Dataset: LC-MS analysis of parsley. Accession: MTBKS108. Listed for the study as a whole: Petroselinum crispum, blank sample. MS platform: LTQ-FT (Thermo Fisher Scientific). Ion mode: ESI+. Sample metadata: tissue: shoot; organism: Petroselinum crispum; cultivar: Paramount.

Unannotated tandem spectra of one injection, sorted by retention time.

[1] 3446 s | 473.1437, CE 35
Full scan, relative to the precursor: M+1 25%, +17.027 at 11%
Mz 455.1711 Int 100 | Mz 267.0273 Int 38 | Mz 352.2438 Int 37 | Mz 393.6690 Int 32 | Mz 428.2644 Int 32 | Mz 441.2350 Int 32 | Mz 309.2136 Int 30 | Mz 429.2450 Int 25 | Mz 326.1093 Int 25 | Mz 172.1086 Int 24 | Mz 271.1835 Int 22 | Mz 380.3673 Int 21 | Mz 446.0882 Int 19 | Mz 143.9339 Int 17 | Mz 340.3260 Int 16 | Mz 280.0197 Int 15 | Mz 181.0917 Int 12 | Mz 445.0291 Int 12 | Mz 233.2269 Int 11 | Mz 347.0323 Int 9 | Mz 413.4738 Int 9 | Mz 427.1934 Int 9

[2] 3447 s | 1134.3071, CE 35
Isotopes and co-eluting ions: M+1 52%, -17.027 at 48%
Mz 1080.6886 Int 100 | Mz 691.0452 Int 68 | Mz 545.2290 Int 38 | Mz 454.9608 Int 30 | Mz 1090.2449 Int 29 | Mz 821.9885 Int 24 | Mz 1028.6798 Int 23 | Mz 1091.5575 Int 18

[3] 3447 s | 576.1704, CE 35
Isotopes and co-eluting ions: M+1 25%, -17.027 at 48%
Mz 496.2156 Int 100 | Mz 414.0974 Int 61 | Mz 395.1541 Int 45 | Mz 397.2388 Int 31 | Mz 559.5491 Int 29 | Mz 396.4318 Int 23 | Mz 487.1536 Int 20 | Mz 331.9689 Int 14 | Mz 474.0673 Int 12 | Mz 405.0818 Int 11 | Mz 392.3721 Int 11 | Mz 541.5598 Int 10 | Mz 542.5440 Int 9 | Mz 560.4154 Int 6 | Mz 497.6027 Int 6 | Mz 507.3646 Int 6 | Mz 401.4756 Int 5 | Mz 332.6653 Int 5 | Mz 212.7545 Int 5 | Mz 324.6904 Int 5 | Mz 561.1764 Int 5 | Mz 352.3975 Int 4

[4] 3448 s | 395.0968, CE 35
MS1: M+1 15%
Mz 146.9657 Int 100 | Mz 377.1998 Int 13 | Mz 291.0446 Int 12 | Mz 119.0168 Int 5 | Mz 165.0695 Int 5 | Mz 126.9878 Int 3 | Mz 231.0059 Int 3

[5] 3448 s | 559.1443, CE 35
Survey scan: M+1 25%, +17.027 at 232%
Mz 395.0953 Int 100 | Mz 541.0472 Int 80 | Mz 455.2300 Int 29 | Mz 513.2825 Int 24 | Mz 542.3040 Int 23 | Mz 358.6664 Int 22 | Mz 515.2041 Int 20 | Mz 424.1765 Int 19 | Mz 434.0497 Int 16 | Mz 271.1220 Int 15 | Mz 194.9539 Int 14 | Mz 469.2352 Int 14 | Mz 429.3909 Int 14 | Mz 359.4110 Int 14 | Mz 477.1345 Int 13 | Mz 522.5721 Int 12 | Mz 487.5898 Int 12 | Mz 484.7584 Int 12 | Mz 512.0795 Int 10 | Mz 501.3780 Int 9 | Mz 521.3526 Int 8 | Mz 273.3046 Int 8

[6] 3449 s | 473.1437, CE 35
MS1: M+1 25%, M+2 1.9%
Mz 454.8354 Int 100 | Mz 429.1527 Int 69 | Mz 429.8635 Int 68 | Mz 455.6646 Int 53 | Mz 333.3774 Int 47 | Mz 369.1993 Int 44 | Mz 463.1772 Int 43 | Mz 387.2497 Int 43 | Mz 427.2480 Int 37 | Mz 381.2482 Int 31 | Mz 334.2496 Int 28 | Mz 359.0725 Int 28 | Mz 431.9139 Int 28 | Mz 311.3801 Int 27 | Mz 456.3394 Int 25 | Mz 271.2955 Int 23 | Mz 423.4798 Int 22 | Mz 308.9573 Int 22 | Mz 160.8049 Int 19 | Mz 399.1207 Int 19 | Mz 283.1988 Int 15 | Mz 224.8263 Int 14

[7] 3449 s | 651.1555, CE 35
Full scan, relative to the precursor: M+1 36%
Mz 271.0762 Int 100 | Mz 519.1203 Int 61 | Mz 433.0289 Int 5 | Mz 565.0680 Int 5 | Mz 475.1080 Int 4 | Mz 403.2410 Int 3

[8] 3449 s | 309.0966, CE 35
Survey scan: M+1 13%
Mz 147.0439 Int 100 | Mz 291.0773 Int 33 | Mz 213.1593 Int 10 | Mz 164.9006 Int 10 | Mz 281.1292 Int 4 | Mz 137.0585 Int 3 | Mz 175.2047 Int 3

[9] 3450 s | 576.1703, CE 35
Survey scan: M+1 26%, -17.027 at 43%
Mz 395.2162 Int 100 | Mz 558.4042 Int 11 | Mz 255.1243 Int 5 | Mz 359.0991 Int 4

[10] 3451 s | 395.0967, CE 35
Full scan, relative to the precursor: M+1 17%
Mz 146.9136 Int 100 | Mz 377.1242 Int 13 | Mz 291.1551 Int 11 | Mz 119.0421 Int 5 | Mz 164.9652 Int 3 | Mz 231.0709 Int 3

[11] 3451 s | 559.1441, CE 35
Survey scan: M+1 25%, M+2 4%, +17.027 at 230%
Mz 541.3508 Int 100 | Mz 540.5477 Int 70 | Mz 395.0862 Int 54 | Mz 339.0189 Int 37 | Mz 530.6001 Int 36 | Mz 310.6675 Int 33 | Mz 514.0905 Int 32 | Mz 271.0412 Int 31 | Mz 493.3427 Int 31 | Mz 513.1116 Int 28 | Mz 265.2010 Int 23 | Mz 320.1678 Int 23 | Mz 498.0645 Int 23 | Mz 323.2355 Int 22 | Mz 465.9214 Int 22 | Mz 531.4242 Int 21 | Mz 544.4387 Int 20 | Mz 340.2474 Int 20 | Mz 396.1646 Int 19 | Mz 278.0531 Int 18 | Mz 293.2811 Int 16 | Mz 282.2614 Int 16

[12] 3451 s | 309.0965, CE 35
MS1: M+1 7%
Mz 146.9440 Int 100 | Mz 291.1599 Int 28 | Mz 164.9585 Int 11 | Mz 213.0283 Int 6 | Mz 203.0861 Int 4

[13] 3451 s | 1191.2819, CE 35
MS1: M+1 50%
Mz 1027.0135 Int 100 | Mz 519.2048 Int 70 | Mz 779.0894 Int 20 | Mz 597.1796 Int 17 | Mz 561.0501 Int 16 | Mz 760.9777 Int 14 | Mz 433.2878 Int 11 | Mz 881.1840 Int 11 | Mz 1172.5895 Int 9 | Mz 942.9319 Int 9 | Mz 1009.4567 Int 9 | Mz 531.1146 Int 8 | Mz 1147.3433 Int 8 | Mz 1008.8276 Int 7 | Mz 845.0753 Int 7 | Mz 1083.2581 Int 7 | Mz 886.9106 Int 6 | Mz 575.5405 Int 6 | Mz 1146.5625 Int 5 | Mz 1173.5688 Int 5 | Mz 579.1090 Int 4 | Mz 866.6304 Int 3

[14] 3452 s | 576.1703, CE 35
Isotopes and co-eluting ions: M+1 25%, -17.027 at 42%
Mz 395.2409 Int 100 | Mz 557.7707 Int 9 | Mz 558.6359 Int 8 | Mz 255.1383 Int 4 | Mz 359.0371 Int 4 | Mz 465.0045 Int 4

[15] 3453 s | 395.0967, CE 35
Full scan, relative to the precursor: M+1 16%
Mz 146.9209 Int 100 | Mz 377.1250 Int 12 | Mz 291.0860 Int 12 | Mz 164.9615 Int 5 | Mz 119.0439 Int 4 | Mz 231.0218 Int 4 | Mz 126.9967 Int 3

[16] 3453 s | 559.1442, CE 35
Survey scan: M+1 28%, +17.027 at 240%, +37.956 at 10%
Mz 541.3536 Int 100 | Mz 395.2512 Int 58 | Mz 540.2552 Int 38 | Mz 522.8188 Int 22 | Mz 352.2330 Int 15 | Mz 525.4099 Int 15 | Mz 501.4130 Int 14 | Mz 498.3824 Int 14 | Mz 396.1572 Int 13 | Mz 513.2064 Int 13 | Mz 341.2007 Int 13 | Mz 377.0251 Int 12 | Mz 477.3583 Int 12 | Mz 399.2404 Int 11 | Mz 530.2889 Int 11 | Mz 389.2362 Int 10 | Mz 393.9421 Int 10 | Mz 485.2125 Int 10 | Mz 515.6126 Int 10 | Mz 495.4102 Int 10 | Mz 226.1196 Int 9 | Mz 519.2651 Int 9

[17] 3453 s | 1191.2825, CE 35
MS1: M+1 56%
Mz 519.2171 Int 100 | Mz 1027.0950 Int 92 | Mz 779.0525 Int 21 | Mz 1173.2949 Int 21 | Mz 942.8474 Int 20 | Mz 1009.1755 Int 17 | Mz 597.1748 Int 12 | Mz 991.1799 Int 11 | Mz 1147.3004 Int 7 | Mz 561.0389 Int 7 | Mz 614.9409 Int 6 | Mz 1172.4730 Int 5 | Mz 531.3359 Int 4 | Mz 887.1011 Int 4 | Mz 845.2291 Int 4 | Mz 761.2813 Int 3

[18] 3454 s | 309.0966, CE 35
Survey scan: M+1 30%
Mz 146.8964 Int 100 | Mz 291.1707 Int 25 | Mz 213.0350 Int 5 | Mz 165.0096 Int 4

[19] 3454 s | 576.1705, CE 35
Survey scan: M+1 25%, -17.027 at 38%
Mz 395.0298 Int 100 | Mz 558.3044 Int 7 | Mz 557.5324 Int 4 | Mz 255.1418 Int 3 | Mz 359.0522 Int 3

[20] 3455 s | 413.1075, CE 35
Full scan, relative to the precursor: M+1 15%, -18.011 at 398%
Mz 395.4031 Int 100 | Mz 372.2597 Int 18 | Mz 300.9941 Int 16 | Mz 371.3474 Int 13 | Mz 377.4134 Int 10 | Mz 366.8967 Int 10 | Mz 369.2513 Int 10 | Mz 384.0916 Int 8 | Mz 273.3362 Int 8 | Mz 326.3099 Int 7 | Mz 241.1603 Int 6 | Mz 336.1531 Int 6 | Mz 393.7983 Int 6 | Mz 279.1022 Int 6 | Mz 255.2154 Int 5 | Mz 226.8486 Int 5 | Mz 126.0592 Int 5 | Mz 330.9758 Int 5 | Mz 305.1368 Int 5 | Mz 252.0908 Int 4 | Mz 121.0580 Int 4 | Mz 352.2720 Int 4

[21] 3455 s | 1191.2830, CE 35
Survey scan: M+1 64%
Mz 1027.0225 Int 100 | Mz 519.1471 Int 86 | Mz 779.2516 Int 29 | Mz 1009.1995 Int 17 | Mz 597.1008 Int 12 | Mz 990.9011 Int 10 | Mz 561.4254 Int 9 | Mz 637.2052 Int 8 | Mz 433.0701 Int 6 | Mz 943.0807 Int 6 | Mz 761.0287 Int 5 | Mz 827.4661 Int 5 | Mz 925.3882 Int 5 | Mz 743.0486 Int 5 | Mz 453.4747 Int 4 | Mz 997.5490 Int 4 | Mz 881.1152 Int 3

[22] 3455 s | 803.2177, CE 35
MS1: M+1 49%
Mz 517.1208 Int 100 | Mz 301.1049 Int 95 | Mz 302.1068 Int 51 | Mz 355.1091 Int 41 | Mz 287.1375 Int 38 | Mz 337.1556 Int 37 | Mz 303.0783 Int 28 | Mz 487.1131 Int 11 | Mz 325.1165 Int 11 | Mz 305.1092 Int 10 | Mz 469.0823 Int 10 | Mz 285.9785 Int 9 | Mz 772.9354 Int 9 | Mz 784.8806 Int 8 | Mz 519.0537 Int 5 | Mz 290.1056 Int 5 | Mz 307.2288 Int 5 | Mz 271.1000 Int 4 | Mz 363.0411 Int 4 | Mz 640.1701 Int 3 | Mz 759.3266 Int 3

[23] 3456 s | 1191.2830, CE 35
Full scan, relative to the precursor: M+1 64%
Mz 1027.6385 Int 100 | Mz 1028.3076 Int 75 | Mz 520.0854 Int 69 | Mz 1010.0945 Int 34 | Mz 1106.1880 Int 32 | Mz 779.5314 Int 29 | Mz 518.9748 Int 24 | Mz 944.3114 Int 24 | Mz 827.4186 Int 22 | Mz 1148.4966 Int 21 | Mz 906.2903 Int 21 | Mz 943.5286 Int 20 | Mz 597.0389 Int 16 | Mz 846.0227 Int 16 | Mz 483.2535 Int 15 | Mz 776.8039 Int 14 | Mz 1044.5962 Int 13 | Mz 1174.2886 Int 13 | Mz 634.5023 Int 12 | Mz 616.3148 Int 12 | Mz 765.4137 Int 11 | Mz 844.8920 Int 10

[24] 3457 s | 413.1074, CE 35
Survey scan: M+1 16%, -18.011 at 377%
Mz 394.7173 Int 100 | Mz 395.3496 Int 85 | Mz 371.2871 Int 12 | Mz 273.3229 Int 8 | Mz 197.1497 Int 8 | Mz 311.6947 Int 7 | Mz 396.7972 Int 6 | Mz 367.3011 Int 6 | Mz 297.3445 Int 6 | Mz 381.8772 Int 5 | Mz 335.9323 Int 5 | Mz 385.4751 Int 5 | Mz 280.9150 Int 5 | Mz 301.2433 Int 5 | Mz 146.9813 Int 5 | Mz 354.3355 Int 5 | Mz 340.6704 Int 5 | Mz 132.9279 Int 4 | Mz 349.6512 Int 4 | Mz 239.1114 Int 4 | Mz 245.1470 Int 4 | Mz 157.1811 Int 4

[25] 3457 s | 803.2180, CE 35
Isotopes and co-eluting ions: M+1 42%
Mz 301.0377 Int 100 | Mz 517.0319 Int 93 | Mz 302.0590 Int 56 | Mz 287.0748 Int 46 | Mz 337.1979 Int 40 | Mz 355.0470 Int 30 | Mz 486.8621 Int 19 | Mz 303.1619 Int 19 | Mz 773.1032 Int 15 | Mz 325.2495 Int 9 | Mz 469.0652 Int 8 | Mz 304.8307 Int 8 | Mz 285.9397 Int 7 | Mz 307.2355 Int 7 | Mz 640.2339 Int 6 | Mz 671.2587 Int 6 | Mz 784.3444 Int 5 | Mz 785.3281 Int 5 | Mz 423.1717 Int 5 | Mz 463.1440 Int 4 | Mz 421.4805 Int 4 | Mz 451.0793 Int 4

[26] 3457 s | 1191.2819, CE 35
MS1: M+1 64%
Mz 519.2137 Int 100 | Mz 1028.2803 Int 78 | Mz 520.1677 Int 47 | Mz 1027.6503 Int 38 | Mz 779.4823 Int 30 | Mz 780.2434 Int 26 | Mz 1010.3148 Int 19 | Mz 1020.4189 Int 19 | Mz 1138.1226 Int 17 | Mz 992.1603 Int 14 | Mz 665.1821 Int 13 | Mz 756.9106 Int 12 | Mz 864.2838 Int 12 | Mz 943.9517 Int 11 | Mz 744.2878 Int 10 | Mz 1133.4897 Int 10 | Mz 1104.7379 Int 8 | Mz 846.0236 Int 8 | Mz 991.0880 Int 8 | Mz 633.0178 Int 7 | Mz 1174.3242 Int 7 | Mz 743.2272 Int 6

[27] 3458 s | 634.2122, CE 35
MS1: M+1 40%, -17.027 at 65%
Mz 616.3036 Int 100 | Mz 452.9425 Int 48 | Mz 615.3162 Int 29 | Mz 467.0368 Int 19 | Mz 617.3321 Int 14 | Mz 624.9147 Int 13 | Mz 598.3412 Int 12 | Mz 308.1262 Int 12 | Mz 451.8926 Int 11 | Mz 302.2820 Int 9 | Mz 291.2083 Int 9 | Mz 590.5853 Int 9 | Mz 287.2795 Int 9 | Mz 566.9097 Int 8 | Mz 567.7177 Int 8 | Mz 553.5621 Int 7 | Mz 585.0242 Int 7 | Mz 442.1566 Int 7 | Mz 206.0277 Int 6 | Mz 496.3131 Int 6 | Mz 546.3244 Int 6 | Mz 392.6938 Int 6

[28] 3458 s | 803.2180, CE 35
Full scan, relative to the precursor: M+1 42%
Mz 518.2254 Int 100 | Mz 517.1373 Int 98 | Mz 287.0822 Int 53 | Mz 301.1389 Int 43 | Mz 354.9508 Int 39 | Mz 288.0793 Int 38 | Mz 338.1134 Int 29 | Mz 337.1808 Int 27 | Mz 356.1558 Int 25 | Mz 303.2320 Int 22 | Mz 486.9404 Int 21 | Mz 488.2000 Int 21 | Mz 302.2193 Int 16 | Mz 786.2471 Int 14 | Mz 326.2635 Int 11 | Mz 774.0182 Int 11 | Mz 628.3865 Int 8 | Mz 364.9651 Int 7 | Mz 500.0208 Int 6 | Mz 642.2145 Int 6 | Mz 325.2429 Int 6 | Mz 453.7543 Int 5

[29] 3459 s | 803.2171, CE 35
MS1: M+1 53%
Mz 517.1323 Int 100 | Mz 301.1078 Int 58 | Mz 287.1060 Int 41 | Mz 302.1055 Int 37 | Mz 337.1585 Int 36 | Mz 355.0871 Int 31 | Mz 486.9850 Int 18 | Mz 325.2112 Int 12 | Mz 303.1973 Int 11 | Mz 305.1152 Int 8 | Mz 640.8262 Int 6 | Mz 773.1661 Int 5 | Mz 469.2083 Int 5 | Mz 285.9542 Int 5 | Mz 423.1599 Int 5 | Mz 671.1677 Int 4 | Mz 318.9883 Int 3 | Mz 290.2374 Int 3 | Mz 784.5952 Int 3

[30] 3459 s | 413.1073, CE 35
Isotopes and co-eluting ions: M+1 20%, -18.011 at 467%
Mz 395.3861 Int 100 | Mz 376.3357 Int 10 | Mz 311.2710 Int 9 | Mz 371.1898 Int 9 | Mz 271.2410 Int 8 | Mz 372.6523 Int 7 | Mz 355.1731 Int 7 | Mz 352.2263 Int 7 | Mz 301.3261 Int 6 | Mz 227.1895 Int 6 | Mz 291.2823 Int 6 | Mz 377.7020 Int 6 | Mz 325.2431 Int 5 | Mz 298.8896 Int 5 | Mz 315.0958 Int 5 | Mz 161.1036 Int 5 | Mz 339.0942 Int 5 | Mz 345.9037 Int 4 | Mz 143.0876 Int 4 | Mz 269.3232 Int 4 | Mz 247.0641 Int 4 | Mz 281.0985 Int 4

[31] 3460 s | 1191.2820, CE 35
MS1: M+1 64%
Mz 1028.4143 Int 100 | Mz 1027.7644 Int 58 | Mz 519.0402 Int 56 | Mz 520.3677 Int 47 | Mz 1147.7339 Int 42 | Mz 944.0480 Int 37 | Mz 845.7740 Int 32 | Mz 779.1735 Int 31 | Mz 598.3334 Int 27 | Mz 780.5067 Int 24 | Mz 984.7117 Int 24 | Mz 519.7059 Int 18 | Mz 1174.0168 Int 17 | Mz 445.3559 Int 17 | Mz 1025.2751 Int 17 | Mz 881.0879 Int 16 | Mz 992.0082 Int 14 | Mz 348.9671 Int 12 | Mz 1045.0037 Int 12 | Mz 1174.6909 Int 12 | Mz 828.0957 Int 11 | Mz 616.1788 Int 11

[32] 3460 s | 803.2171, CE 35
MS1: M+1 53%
Mz 518.2059 Int 100 | Mz 517.2010 Int 90 | Mz 354.9948 Int 36 | Mz 356.1432 Int 33 | Mz 287.1276 Int 33 | Mz 338.1476 Int 30 | Mz 774.1104 Int 26 | Mz 337.1703 Int 26 | Mz 303.1718 Int 24 | Mz 642.5061 Int 21 | Mz 305.2563 Int 20 | Mz 301.2704 Int 20 | Mz 488.1592 Int 18 | Mz 288.1729 Int 18 | Mz 470.1375 Int 15 | Mz 325.1926 Int 15 | Mz 302.2490 Int 14 | Mz 469.1642 Int 12 | Mz 500.0934 Int 9 | Mz 326.2690 Int 9 | Mz 486.9517 Int 9 | Mz 304.1548 Int 6

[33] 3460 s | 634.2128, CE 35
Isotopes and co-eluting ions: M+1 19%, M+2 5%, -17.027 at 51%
Mz 616.5867 Int 100 | Mz 615.8947 Int 54 | Mz 615.1636 Int 38 | Mz 453.0832 Int 34 | Mz 291.1326 Int 29 | Mz 452.4529 Int 22 | Mz 592.6370 Int 19 | Mz 308.1459 Int 15 | Mz 624.8819 Int 14 | Mz 598.3544 Int 12 | Mz 484.7668 Int 10 | Mz 287.0637 Int 8 | Mz 602.2544 Int 8 | Mz 569.0805 Int 8 | Mz 368.1465 Int 8 | Mz 470.4424 Int 8 | Mz 455.1947 Int 7 | Mz 487.4637 Int 7 | Mz 505.1428 Int 6 | Mz 403.4750 Int 6 | Mz 489.3303 Int 6 | Mz 187.2090 Int 5

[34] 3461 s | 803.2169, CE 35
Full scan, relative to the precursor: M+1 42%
Mz 518.1788 Int 100 | Mz 287.1595 Int 51 | Mz 516.9760 Int 47 | Mz 337.1955 Int 45 | Mz 354.9979 Int 37 | Mz 338.2316 Int 36 | Mz 356.0814 Int 26 | Mz 288.1788 Int 21 | Mz 487.0275 Int 19 | Mz 774.2292 Int 16 | Mz 469.0610 Int 16 | Mz 301.1894 Int 14 | Mz 302.1684 Int 14 | Mz 487.9709 Int 12 | Mz 305.1534 Int 12 | Mz 303.0905 Int 10 | Mz 519.1108 Int 9 | Mz 786.3145 Int 9 | Mz 326.2108 Int 9 | Mz 306.0519 Int 8 | Mz 712.9088 Int 8 | Mz 785.5822 Int 7

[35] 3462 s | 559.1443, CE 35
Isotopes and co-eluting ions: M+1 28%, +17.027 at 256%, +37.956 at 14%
Mz 542.3727 Int 100 | Mz 541.6424 Int 100 | Mz 524.2812 Int 75 | Mz 516.5657 Int 50 | Mz 381.0739 Int 41 | Mz 505.3018 Int 33 | Mz 431.3394 Int 31 | Mz 411.3710 Int 30 | Mz 425.4684 Int 29 | Mz 391.7552 Int 29 | Mz 385.4059 Int 28 | Mz 534.5972 Int 27 | Mz 267.7192 Int 26 | Mz 358.1683 Int 26 | Mz 399.7652 Int 25 | Mz 458.6924 Int 24 | Mz 327.3704 Int 24 | Mz 409.2915 Int 23 | Mz 379.9343 Int 23 | Mz 397.2749 Int 22 | Mz 529.0370 Int 22 | Mz 367.0582 Int 22

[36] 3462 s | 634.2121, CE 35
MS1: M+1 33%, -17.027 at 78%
Mz 615.6844 Int 100 | Mz 452.8835 Int 96 | Mz 616.4478 Int 79 | Mz 291.0737 Int 31 | Mz 598.5313 Int 28 | Mz 590.1622 Int 22 | Mz 271.1108 Int 17 | Mz 327.0524 Int 16 | Mz 604.7270 Int 11 | Mz 597.2368 Int 11 | Mz 496.4714 Int 11 | Mz 508.3239 Int 9 | Mz 603.4760 Int 9 | Mz 308.0143 Int 9 | Mz 572.1767 Int 8 | Mz 323.2613 Int 7 | Mz 308.9605 Int 7 | Mz 450.9825 Int 7 | Mz 565.3087 Int 7 | Mz 558.1147 Int 6 | Mz 556.5696 Int 6 | Mz 588.1113 Int 6

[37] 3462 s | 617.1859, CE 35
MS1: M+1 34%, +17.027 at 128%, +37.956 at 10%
Mz 599.2704 Int 100 | Mz 598.6165 Int 52 | Mz 573.2819 Int 21 | Mz 581.4797 Int 17 | Mz 271.0744 Int 10 | Mz 405.2180 Int 9 | Mz 600.0881 Int 8 | Mz 555.2128 Int 8 | Mz 572.3947 Int 7 | Mz 455.0426 Int 7 | Mz 592.2685 Int 6 | Mz 545.5190 Int 5 | Mz 464.2676 Int 5 | Mz 549.7604 Int 5 | Mz 589.5271 Int 5 | Mz 315.2039 Int 5 | Mz 299.2715 Int 5 | Mz 583.3661 Int 5 | Mz 584.1203 Int 4 | Mz 600.9046 Int 4 | Mz 428.5127 Int 4 | Mz 229.1962 Int 4

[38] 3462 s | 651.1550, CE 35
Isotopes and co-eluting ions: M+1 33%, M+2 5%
Mz 271.0488 Int 100 | Mz 272.0872 Int 91 | Mz 520.1575 Int 89 | Mz 519.0701 Int 33 | Mz 566.1406 Int 9 | Mz 434.0839 Int 8 | Mz 476.0934 Int 6 | Mz 634.0227 Int 4 | Mz 433.0901 Int 4 | Mz 633.2913 Int 4

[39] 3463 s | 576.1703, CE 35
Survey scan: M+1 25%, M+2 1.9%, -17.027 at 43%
Mz 559.2427 Int 100 | Mz 395.2132 Int 99 | Mz 396.0896 Int 86 | Mz 558.1747 Int 23 | Mz 545.7424 Int 13 | Mz 541.4123 Int 13 | Mz 464.7610 Int 9 | Mz 485.3812 Int 8 | Mz 484.5514 Int 8 | Mz 389.3629 Int 7 | Mz 401.3393 Int 7 | Mz 497.1476 Int 7 | Mz 535.0448 Int 6 | Mz 394.4596 Int 5 | Mz 520.0054 Int 5 | Mz 377.2758 Int 5 | Mz 465.8188 Int 5 | Mz 496.2453 Int 5 | Mz 316.2648 Int 4 | Mz 522.8403 Int 4 | Mz 309.3424 Int 4 | Mz 334.1016 Int 4

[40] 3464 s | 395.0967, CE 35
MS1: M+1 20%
Mz 146.9301 Int 100 | Mz 148.0078 Int 78 | Mz 378.1726 Int 19 | Mz 292.1916 Int 13 | Mz 126.8833 Int 6 | Mz 377.3298 Int 5 | Mz 232.0716 Int 5 | Mz 119.0235 Int 4 | Mz 165.0410 Int 4 | Mz 291.0891 Int 3

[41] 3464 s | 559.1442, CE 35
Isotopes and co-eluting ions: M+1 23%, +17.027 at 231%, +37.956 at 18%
Mz 541.3271 Int 100 | Mz 542.4123 Int 84 | Mz 485.2194 Int 63 | Mz 523.6486 Int 52 | Mz 500.3647 Int 47 | Mz 386.7083 Int 39 | Mz 395.8116 Int 39 | Mz 357.1681 Int 38 | Mz 512.2711 Int 29 | Mz 477.0958 Int 26 | Mz 303.1080 Int 26 | Mz 372.0684 Int 26 | Mz 479.2225 Int 25 | Mz 391.2906 Int 25 | Mz 355.2768 Int 24 | Mz 465.3168 Int 22 | Mz 398.3388 Int 21 | Mz 435.0974 Int 20 | Mz 481.2643 Int 20 | Mz 514.2675 Int 20 | Mz 276.0105 Int 19 | Mz 271.1979 Int 19

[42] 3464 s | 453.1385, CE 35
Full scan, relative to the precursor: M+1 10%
Mz 146.9201 Int 100 | Mz 291.1136 Int 52 | Mz 435.3430 Int 27 | Mz 434.4962 Int 27 | Mz 388.1006 Int 19 | Mz 351.2299 Int 14 | Mz 425.3155 Int 14 | Mz 407.6913 Int 10 | Mz 365.1677 Int 9 | Mz 309.3681 Int 9 | Mz 273.3066 Int 9 | Mz 438.2330 Int 8 | Mz 378.1522 Int 8 | Mz 255.0818 Int 8 | Mz 393.2809 Int 8 | Mz 164.9891 Int 8 | Mz 231.1959 Int 6 | Mz 333.1793 Int 6 | Mz 235.2653 Int 5 | Mz 431.3709 Int 5 | Mz 187.1264 Int 5 | Mz 270.9337 Int 5

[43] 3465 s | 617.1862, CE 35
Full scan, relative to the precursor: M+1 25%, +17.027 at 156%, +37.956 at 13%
Mz 599.3516 Int 100 | Mz 598.4950 Int 24 | Mz 586.0010 Int 16 | Mz 573.3649 Int 12 | Mz 579.9885 Int 10 | Mz 570.5887 Int 9 | Mz 404.9933 Int 9 | Mz 454.9123 Int 7 | Mz 557.4032 Int 7 | Mz 390.2830 Int 6 | Mz 589.3780 Int 5 | Mz 536.3348 Int 5 | Mz 572.2380 Int 5 | Mz 314.8369 Int 5 | Mz 545.3259 Int 4 | Mz 555.4395 Int 4 | Mz 527.3907 Int 4 | Mz 384.4608 Int 4 | Mz 543.1881 Int 3 | Mz 496.8029 Int 3 | Mz 286.1783 Int 3 | Mz 581.1923 Int 3

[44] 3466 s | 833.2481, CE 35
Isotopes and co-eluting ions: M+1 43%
Mz 519.0950 Int 100 | Mz 271.0922 Int 67 | Mz 585.2316 Int 8 | Mz 433.1719 Int 7

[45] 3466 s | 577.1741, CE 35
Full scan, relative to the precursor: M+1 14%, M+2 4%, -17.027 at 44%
Mz 396.0696 Int 100 | Mz 394.9807 Int 89 | Mz 559.2242 Int 66 | Mz 495.7233 Int 13 | Mz 558.0742 Int 12 | Mz 560.1877 Int 11 | Mz 535.3604 Int 9 | Mz 493.3317 Int 6 | Mz 322.8809 Int 6 | Mz 517.3893 Int 5 | Mz 465.4039 Int 5 | Mz 429.3535 Int 5 | Mz 540.8799 Int 5 | Mz 522.3702 Int 4 | Mz 514.3310 Int 4 | Mz 568.3920 Int 4 | Mz 359.0674 Int 4 | Mz 310.3774 Int 4 | Mz 175.0459 Int 4 | Mz 433.3198 Int 4 | Mz 496.5185 Int 3 | Mz 444.4924 Int 3

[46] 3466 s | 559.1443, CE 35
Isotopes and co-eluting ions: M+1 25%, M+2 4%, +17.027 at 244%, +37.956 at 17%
Mz 541.2398 Int 100 | Mz 515.1887 Int 96 | Mz 542.3208 Int 66 | Mz 415.3652 Int 49 | Mz 543.2983 Int 49 | Mz 396.4673 Int 39 | Mz 479.0714 Int 32 | Mz 239.2167 Int 31 | Mz 495.8207 Int 24 | Mz 523.1869 Int 23 | Mz 171.0294 Int 19 | Mz 366.8080 Int 19 | Mz 373.2661 Int 18 | Mz 545.4941 Int 18 | Mz 398.3728 Int 17 | Mz 524.4291 Int 16 | Mz 392.1469 Int 16 | Mz 257.3083 Int 16 | Mz 318.3655 Int 16 | Mz 370.0533 Int 16 | Mz 525.1629 Int 15 | Mz 529.1432 Int 14

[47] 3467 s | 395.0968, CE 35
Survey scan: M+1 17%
Mz 146.9484 Int 100 | Mz 148.0433 Int 75 | Mz 292.2027 Int 22 | Mz 378.1840 Int 21 | Mz 377.2850 Int 9 | Mz 291.0834 Int 5 | Mz 118.9706 Int 5 | Mz 126.9721 Int 5 | Mz 231.0240 Int 4 | Mz 232.0672 Int 4 | Mz 165.0893 Int 3

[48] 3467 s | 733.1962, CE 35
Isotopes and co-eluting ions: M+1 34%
Mz 271.0898 Int 100 | Mz 519.1323 Int 37 | Mz 647.1395 Int 9 | Mz 433.0502 Int 4 | Mz 715.2090 Int 4 | Mz 475.1384 Int 4

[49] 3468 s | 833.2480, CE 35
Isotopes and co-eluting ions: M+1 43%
Mz 519.0763 Int 100 | Mz 271.0362 Int 72 | Mz 585.1552 Int 9 | Mz 433.0830 Int 8 | Mz 520.1710 Int 3

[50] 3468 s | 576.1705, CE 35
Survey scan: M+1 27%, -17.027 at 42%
Mz 396.1718 Int 100 | Mz 395.2297 Int 79 | Mz 559.0203 Int 61 | Mz 559.8405 Int 26 | Mz 496.4120 Int 19 | Mz 567.9565 Int 10 | Mz 560.5916 Int 10 | Mz 399.1843 Int 9 | Mz 485.7610 Int 7 | Mz 549.2080 Int 7 | Mz 301.2373 Int 7 | Mz 517.5985 Int 7 | Mz 495.0650 Int 6 | Mz 316.1669 Int 6 | Mz 562.2942 Int 5 | Mz 270.9987 Int 5 | Mz 256.1962 Int 5 | Mz 359.2563 Int 5 | Mz 554.9735 Int 4 | Mz 513.0897 Int 4 | Mz 515.2661 Int 4 | Mz 232.2015 Int 4

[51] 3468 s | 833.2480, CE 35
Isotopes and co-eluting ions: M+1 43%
Mz 520.0747 Int 100 | Mz 271.0579 Int 75 | Mz 519.1382 Int 68 | Mz 272.0354 Int 39 | Mz 586.2416 Int 12 | Mz 433.1235 Int 8 | Mz 434.1592 Int 7 | Mz 585.0662 Int 4

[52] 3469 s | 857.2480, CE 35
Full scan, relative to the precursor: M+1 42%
Mz 839.1490 Int 100 | Mz 271.1468 Int 90 | Mz 519.1505 Int 54 | Mz 591.2234 Int 19 | Mz 821.0368 Int 11 | Mz 573.2447 Int 10 | Mz 813.1683 Int 9 | Mz 803.1519 Int 7 | Mz 609.1182 Int 6 | Mz 313.1439 Int 6 | Mz 501.2540 Int 5 | Mz 321.1222 Int 4 | Mz 555.3036 Int 4 | Mz 367.0710 Int 4 | Mz 432.9936 Int 3

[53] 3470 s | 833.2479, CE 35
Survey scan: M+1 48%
Mz 519.1036 Int 100 | Mz 271.1265 Int 76 | Mz 433.1311 Int 9 | Mz 585.3013 Int 8

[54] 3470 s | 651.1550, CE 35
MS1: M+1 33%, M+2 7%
Mz 271.0446 Int 100 | Mz 519.1310 Int 64 | Mz 565.0300 Int 6 | Mz 433.0279 Int 4 | Mz 475.1824 Int 4

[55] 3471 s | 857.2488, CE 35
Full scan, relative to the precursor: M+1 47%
Mz 839.1187 Int 100 | Mz 270.9914 Int 83 | Mz 519.1131 Int 54 | Mz 591.1282 Int 21 | Mz 821.1912 Int 13 | Mz 573.3054 Int 12 | Mz 813.1858 Int 8 | Mz 433.0798 Int 6 | Mz 313.1996 Int 6 | Mz 771.0203 Int 5 | Mz 609.1763 Int 5 | Mz 321.2769 Int 5 | Mz 569.2681 Int 5 | Mz 803.1090 Int 4 | Mz 393.2470 Int 4 | Mz 367.1173 Int 4 | Mz 501.2025 Int 3 | Mz 551.1759 Int 3 | Mz 555.2540 Int 3

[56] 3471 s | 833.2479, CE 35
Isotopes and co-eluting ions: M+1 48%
Mz 520.1043 Int 100 | Mz 271.1511 Int 77 | Mz 519.1382 Int 67 | Mz 272.0771 Int 34 | Mz 586.2397 Int 12 | Mz 434.1205 Int 6 | Mz 816.1384 Int 5 | Mz 568.2453 Int 4 | Mz 432.9158 Int 3

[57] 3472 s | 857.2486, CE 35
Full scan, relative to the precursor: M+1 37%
Mz 839.0284 Int 100 | Mz 271.0630 Int 79 | Mz 519.1371 Int 56 | Mz 591.1756 Int 16 | Mz 821.1678 Int 11 | Mz 813.2076 Int 10 | Mz 573.2137 Int 5 | Mz 609.1314 Int 5 | Mz 321.1358 Int 5 | Mz 367.1539 Int 5 | Mz 569.1481 Int 5 | Mz 803.1695 Int 4 | Mz 313.2625 Int 4 | Mz 433.1174 Int 4 | Mz 393.1589 Int 3 | Mz 555.3212 Int 3 | Mz 551.1268 Int 3 | Mz 771.0819 Int 3

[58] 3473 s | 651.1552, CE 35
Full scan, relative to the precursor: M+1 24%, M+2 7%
Mz 271.0450 Int 100 | Mz 519.1755 Int 58 | Mz 565.1411 Int 7 | Mz 433.1128 Int 5 | Mz 521.1786 Int 3

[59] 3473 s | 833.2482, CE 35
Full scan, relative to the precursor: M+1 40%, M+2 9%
Mz 520.1436 Int 100 | Mz 271.0928 Int 83 | Mz 519.1020 Int 73 | Mz 272.1087 Int 54 | Mz 586.2483 Int 13 | Mz 434.0669 Int 9 | Mz 816.0228 Int 7 | Mz 568.2715 Int 5 | Mz 433.0159 Int 4 | Mz 585.1835 Int 4 | Mz 476.0109 Int 4

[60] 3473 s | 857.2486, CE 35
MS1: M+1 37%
Mz 840.1434 Int 100 | Mz 271.1007 Int 66 | Mz 272.1337 Int 34 | Mz 520.1939 Int 32 | Mz 519.1053 Int 22 | Mz 822.1535 Int 14 | Mz 814.1755 Int 14 | Mz 592.1833 Int 12 | Mz 591.1699 Int 6 | Mz 804.4186 Int 6 | Mz 772.0914 Int 5 | Mz 610.2012 Int 4 | Mz 367.0784 Int 4 | Mz 321.0945 Int 4 | Mz 574.3233 Int 4

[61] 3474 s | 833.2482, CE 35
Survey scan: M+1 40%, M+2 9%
Mz 519.1143 Int 100 | Mz 271.0913 Int 88 | Mz 521.2102 Int 17 | Mz 520.1998 Int 10 | Mz 272.1169 Int 10 | Mz 433.1821 Int 7 | Mz 273.1443 Int 5 | Mz 586.8331 Int 5 | Mz 817.0969 Int 4 | Mz 587.4831 Int 4 | Mz 475.0847 Int 3

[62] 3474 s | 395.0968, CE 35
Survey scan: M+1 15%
Mz 146.9334 Int 100 | Mz 377.1966 Int 13 | Mz 291.0811 Int 13 | Mz 119.0350 Int 6 | Mz 164.9509 Int 4 | Mz 231.0869 Int 4

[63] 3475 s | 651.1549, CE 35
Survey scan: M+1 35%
Mz 271.0793 Int 100 | Mz 519.1244 Int 61 | Mz 521.2079 Int 5 | Mz 565.0247 Int 5 | Mz 433.0518 Int 4 | Mz 475.2479 Int 3
